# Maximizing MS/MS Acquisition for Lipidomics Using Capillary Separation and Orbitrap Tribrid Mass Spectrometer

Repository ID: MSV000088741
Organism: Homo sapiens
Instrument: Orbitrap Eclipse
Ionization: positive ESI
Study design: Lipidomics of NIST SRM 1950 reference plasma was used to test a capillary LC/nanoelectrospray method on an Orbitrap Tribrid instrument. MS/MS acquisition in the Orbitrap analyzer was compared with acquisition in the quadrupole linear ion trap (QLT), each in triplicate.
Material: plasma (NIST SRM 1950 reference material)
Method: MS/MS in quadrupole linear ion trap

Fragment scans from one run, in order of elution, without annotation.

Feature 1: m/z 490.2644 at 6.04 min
98.9710	36
102.1011	67
142.9070	6
146.0261	6
183.9511	7
189.0961	9
198.0411	6
216.0180	12
246.1070	100
246.7800	8
290.1380	7
328.1070	8
332.3350	10
350.1930	8
390.2300	20
419.0780	18
420.0601	12
443.3100	9

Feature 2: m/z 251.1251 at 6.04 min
58.9491	100
81.0521	3
85.1121	2
95.0810	12
98.9670	18
105.0661	3
117.1140	4
120.0750	6
121.0961	3
148.9711	20
153.0181	5
167.0440	2
175.1290	3
176.9840	2
191.1380	10
214.9990	4
223.1701	2
232.9881	11

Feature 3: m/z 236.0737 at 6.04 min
57.0080	100
58.0080	41
58.8891	21
85.9870	14
91.0930	12
94.9910	30
101.9810	18
110.0420	8
124.0590	9
141.0670	13
176.1890	10
179.1820	24
180.0621	71
194.0110	8
204.0501	11
217.9940	18
218.9910	50
220.9241	9

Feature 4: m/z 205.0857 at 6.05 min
56.9460	14
69.0920	14
73.0370	20
80.8970	100
90.9161	13
105.1230	18
109.1280	12
119.0400	13
121.0400	18
123.0691	42
124.9500	22
137.1680	17
147.1040	31
148.0310	14
160.9551	14
164.0301	23
169.1220	12
189.1320	34

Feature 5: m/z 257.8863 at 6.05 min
56.9130	9
57.9330	55
80.9681	13
84.0600	7
102.0581	10
123.1220	23
124.8860	6
158.0970	28
175.9820	7
184.0710	6
186.0240	9
199.9800	9
202.0501	23
212.0560	37
213.8930	32
217.1911	6
229.8810	100
248.1120	6

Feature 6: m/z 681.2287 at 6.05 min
90.9741	9
148.9050	30
167.0220	23
221.0211	49
225.0600	100
229.0830	9
232.9220	8
239.0650	83
295.1370	27
298.9550	47
354.7470	8
369.1710	25
407.0700	7
428.1440	12
452.5420	7
486.5901	9
499.7630	8
672.4980	16

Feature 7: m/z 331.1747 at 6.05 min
70.9230	7
80.9620	20
83.0260	7
91.0110	14
99.0110	100
108.0760	35
109.0830	8
135.0120	11
174.9650	9
188.9831	9
202.8430	7
203.2140	11
214.9530	15
242.9320	7
262.9810	9
270.9370	25
313.0120	7
313.3160	9

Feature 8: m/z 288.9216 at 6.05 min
80.9650	7
84.1160	2
87.9330	3
90.8951	100
98.9781	4
123.1630	4
143.0240	3
145.1070	3
148.0820	15
160.9180	2
166.0620	13
168.8991	2
184.9450	2
189.0840	2
202.1331	2
220.9290	19
231.0161	2
243.0150	3

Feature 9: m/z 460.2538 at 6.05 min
102.0710	17
123.0971	30
145.0430	7
148.9711	8
159.0120	14
167.0170	7
216.0551	100
221.1820	6
222.0390	4
225.0260	10
225.9570	6
239.0210	6
239.9850	6
246.1171	76
298.9990	5
300.0651	7
320.0351	7
360.2241	34

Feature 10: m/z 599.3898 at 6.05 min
84.0330	7
102.0520	14
123.1031	7
128.1491	2
165.9740	4
184.1600	43
202.1830	3
216.0740	29
242.2280	1
285.1660	4
298.1801	53
302.2440	8
385.2400	20
416.2290	2
459.1060	2
467.3170	3
499.3851	9
599.3950	100

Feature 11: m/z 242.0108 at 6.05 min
55.9230	4
56.9470	5
80.9860	8
86.0060	58
101.0611	4
114.0970	20
122.9820	6
126.1660	51
129.9371	5
141.8760	6
157.9310	100
159.1350	7
159.9740	44
164.0020	8
175.9160	39
214.0020	19
216.0350	74
233.9960	6

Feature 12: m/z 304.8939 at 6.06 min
57.0110	2
81.0070	6
84.0200	3
90.9710	29
95.0811	2
102.1080	12
123.0370	8
143.0390	5
145.0240	4
164.0311	100
168.9211	10
193.1470	2
198.9360	2
202.1170	8
209.0551	2
245.1311	2
246.1530	2
287.0080	4

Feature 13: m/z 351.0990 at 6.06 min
56.9740	26
81.0331	43
101.1001	57
102.1100	73
104.9560	33
123.1301	94
143.0530	52
145.0340	21
184.1631	45
193.1480	59
201.9881	100
228.0400	19
245.1511	24
284.2940	24
284.7140	37
302.2031	24
317.7770	34
334.6860	25

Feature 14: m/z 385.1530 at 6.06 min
81.0100	23
91.0451	29
123.0481	36
143.0910	51
149.0440	41
167.0950	27
221.0190	33
222.9920	31
225.0320	89
225.9390	28
226.9830	100
239.0150	37
240.0191	30
241.0621	65
246.0411	27
250.9651	29
270.8800	28
299.0400	31

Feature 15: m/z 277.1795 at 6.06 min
57.0560	23
59.9320	16
81.0251	44
84.0610	17
123.0670	82
141.9771	19
145.0140	21
158.9970	40
160.0291	20
171.0520	31
202.1490	64
209.9420	38
216.1000	43
221.8800	20
235.0981	15
236.1950	100
236.8650	17
242.2281	15

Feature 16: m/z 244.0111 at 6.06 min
68.9850	30
72.9481	33
83.0220	20
84.0630	50
99.0260	47
100.9680	41
102.1050	100
111.0400	24
115.0980	47
123.0210	15
144.9460	29
145.9760	26
161.9970	25
163.9301	22
189.0760	34
201.9681	12
203.9641	42
204.9470	29

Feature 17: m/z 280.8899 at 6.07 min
72.9990	44
80.9960	16
82.9451	46
91.0010	59
144.9810	56
148.9991	13
151.0270	11
174.9760	41
208.7630	26
220.7910	12
221.1250	15
222.8300	10
226.8590	17
234.9410	19
253.0091	11
264.9220	38
266.9720	40
280.8910	100

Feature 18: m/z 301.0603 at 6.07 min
56.9981	9
57.9621	31
61.9701	25
81.0580	26
83.9731	12
85.0011	9
86.0360	10
95.0740	9
99.0540	91
123.0711	100
128.0711	12
141.0350	10
144.9650	16
161.9810	24
202.0600	89
213.0920	18
216.0260	10
242.9890	27

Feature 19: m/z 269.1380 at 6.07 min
54.9390	31
56.9321	16
69.0391	5
70.9880	11
80.9840	8
89.0711	9
96.9651	4
99.0321	100
100.0930	36
123.0741	7
129.1071	8
134.0640	25
138.1660	8
158.0540	17
164.0750	24
188.1130	6
209.0840	5
227.9421	5

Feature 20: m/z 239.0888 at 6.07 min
56.9250	18
72.9661	20
74.0590	17
80.9851	15
85.9881	22
91.0410	52
94.9400	13
98.9631	40
116.9570	47
123.0060	16
126.1410	23
151.0071	12
156.0051	35
157.9030	16
173.9681	19
212.0741	16
213.9261	34
222.0230	100

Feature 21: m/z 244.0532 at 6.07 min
54.9781	71
56.9931	16
72.9691	24
80.9370	18
83.0540	100
85.0360	72
87.0001	30
102.1411	42
103.0260	31
104.0171	25
112.0120	14
144.0231	71
157.8860	14
159.9480	53
164.0370	67
202.0450	14
216.0330	30
225.9861	19

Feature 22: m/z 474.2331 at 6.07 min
80.9881	3
98.9720	4
123.0260	35
133.9901	3
159.0691	7
175.9791	10
203.0500	3
216.0831	100
220.0930	6
242.1660	7
260.1180	77
286.3000	3
298.3170	3
331.2821	3
333.3521	2
342.1021	5
350.1400	2
375.6860	3

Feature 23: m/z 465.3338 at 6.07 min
72.9501	10
80.8791	11
91.0511	9
143.1061	11
202.1030	8
216.7990	8
264.7531	13
285.1351	12
316.7180	16
329.2260	31
344.1060	9
344.4080	8
350.1420	8
360.9931	17
361.9680	49
395.1820	8
431.8930	27
465.3400	100

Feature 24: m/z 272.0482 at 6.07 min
56.9840	19
57.9680	100
81.0340	22
83.0810	7
84.0721	16
84.9690	7
101.1131	6
102.1120	11
115.0341	7
123.1070	48
135.9390	9
142.9841	6
145.0150	7
163.9561	46
202.0880	14
212.9291	9
230.9811	6
272.0470	31

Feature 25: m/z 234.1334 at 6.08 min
54.9380	19
81.0001	13
84.1120	16
93.0550	9
100.8720	10
102.0100	15
111.1280	50
123.0210	12
131.9110	17
149.8090	14
154.9800	85
173.0840	90
187.9090	10
197.8850	10
199.0140	16
206.0271	13
216.1550	11
217.0931	100

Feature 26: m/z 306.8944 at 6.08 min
56.9730	15
58.9010	97
82.9631	6
90.9990	100
105.0611	87
116.9450	7
120.1350	12
123.1241	19
158.8920	10
172.9020	28
190.9761	11
201.9590	17
212.8900	14
230.9081	7
240.9630	28
249.0041	17
259.0050	13
291.0611	9

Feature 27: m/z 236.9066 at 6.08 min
57.0040	100
58.0390	68
58.9590	25
86.0100	30
90.9631	19
95.1180	56
96.0800	20
102.0770	38
103.0621	21
123.0320	29
140.9680	79
164.0501	25
179.1000	42
180.1160	83
204.0421	57
208.1580	20
219.1100	94
222.0400	20

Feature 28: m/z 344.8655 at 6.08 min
80.9491	19
82.9960	16
90.9120	14
100.0931	3
140.9591	7
158.9411	5
184.1851	4
188.9190	4
203.0551	3
204.0700	36
209.0250	5
219.0140	3
222.0520	100
224.8030	5
227.0621	3
276.9081	4
284.7090	3
286.9301	6

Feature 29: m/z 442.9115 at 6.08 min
73.0711	7
90.9501	34
102.1320	10
123.0760	10
143.0610	6
149.0260	12
158.8800	15
166.9930	17
170.9230	25
202.0920	9
221.0990	65
226.8861	8
239.0680	100
281.2031	7
284.9580	8
298.9691	26
355.0360	8
414.7411	6

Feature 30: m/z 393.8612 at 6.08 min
81.0140	54
90.9600	27
102.0700	41
120.0990	32
123.0271	62
143.1401	65
184.0510	28
199.9580	27
202.0350	33
216.2330	27
250.1010	30
257.8660	29
258.9640	27
275.8871	31
297.7110	45
298.0110	43
307.8290	29
325.9280	100
